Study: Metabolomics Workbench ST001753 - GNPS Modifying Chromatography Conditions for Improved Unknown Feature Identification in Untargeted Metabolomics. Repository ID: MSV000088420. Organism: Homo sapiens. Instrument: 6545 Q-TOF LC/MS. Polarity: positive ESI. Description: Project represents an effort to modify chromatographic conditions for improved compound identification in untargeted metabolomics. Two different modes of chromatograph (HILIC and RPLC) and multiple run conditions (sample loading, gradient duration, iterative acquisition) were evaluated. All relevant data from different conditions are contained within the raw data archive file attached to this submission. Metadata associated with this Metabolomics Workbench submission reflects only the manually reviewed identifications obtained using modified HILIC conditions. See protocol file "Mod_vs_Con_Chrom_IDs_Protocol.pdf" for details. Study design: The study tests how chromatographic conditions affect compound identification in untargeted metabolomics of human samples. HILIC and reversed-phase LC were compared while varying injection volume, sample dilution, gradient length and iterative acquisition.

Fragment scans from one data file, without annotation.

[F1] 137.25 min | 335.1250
strong (>30%): 335.1234
medium (5-30%): 90.9750 228.9896 258.9932 100.1159
weak (<5%): 193.0814 137.0072 170.0922 206.0732 279.0570 229.0197 154.9913

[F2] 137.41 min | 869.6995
strong (>30%): 869.7020
medium (5-30%): 226.9463
weak (<5%): 485.1122 666.8192 557.8333 567.8970 802.3751 768.5005 283.2567 863.9567

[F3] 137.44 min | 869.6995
strong (>30%): 869.6972
weak (<5%): 857.2173 226.9500 573.4860 733.0656 683.7549 681.3936 638.0340 860.9404 666.8217 741.7422 683.7879

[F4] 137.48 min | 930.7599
strong (>30%): 930.7547
medium (5-30%): 100.1107 923.0452
weak (<5%): 469.8929 336.9242 658.7928 226.9461 523.8529 90.9758 624.4999 715.8605 273.1008 826.0997 726.1689

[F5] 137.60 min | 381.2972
strong (>30%): 381.2979
medium (5-30%): 64.9776 134.9998 88.1086 97.1015 283.1417 363.2648 247.2445 335.2066 215.1278 170.2002 95.0843 313.1668
weak (<5%): 276.9127

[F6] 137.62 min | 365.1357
strong (>30%): 365.1350
medium (5-30%): 182.0244 243.0941 92.9786 88.9779 346.0634 103.0660 157.1025 126.0483 84.9587 163.0750 275.8026 227.9515 219.1606

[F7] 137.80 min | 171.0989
strong (>30%): 94.9758 53.9396 41.0383 93.9730 114.0701
medium (5-30%): 97.9820 95.0002 94.9424

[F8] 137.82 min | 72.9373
strong (>30%): 72.9371 43.0187 45.0341 55.9337
medium (5-30%): 44.0500 44.9987 70.0653 44.0134
weak (<5%): 41.3514 58.0403

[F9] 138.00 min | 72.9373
strong (>30%): 55.9345 72.9371 41.0392 44.0487 45.0332 42.0339
medium (5-30%): 45.0541 56.0485 44.0132
weak (<5%): 56.1446

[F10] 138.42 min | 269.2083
strong (>30%): 269.2104 75.0458 57.0348 61.0396 145.0988 239.1530
medium (5-30%): 177.1647 209.1452 178.0201 226.2488 69.0684 64.9780 83.0870 111.1126

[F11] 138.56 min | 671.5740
strong (>30%): 671.5729
medium (5-30%): 303.2286
weak (<5%): 258.2765 369.3548 377.8896 107.9640 535.8143 443.2529 304.2270 64.9783

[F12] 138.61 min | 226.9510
strong (>30%): 90.9762
medium (5-30%): 167.0193 135.1146
weak (<5%): 69.0683
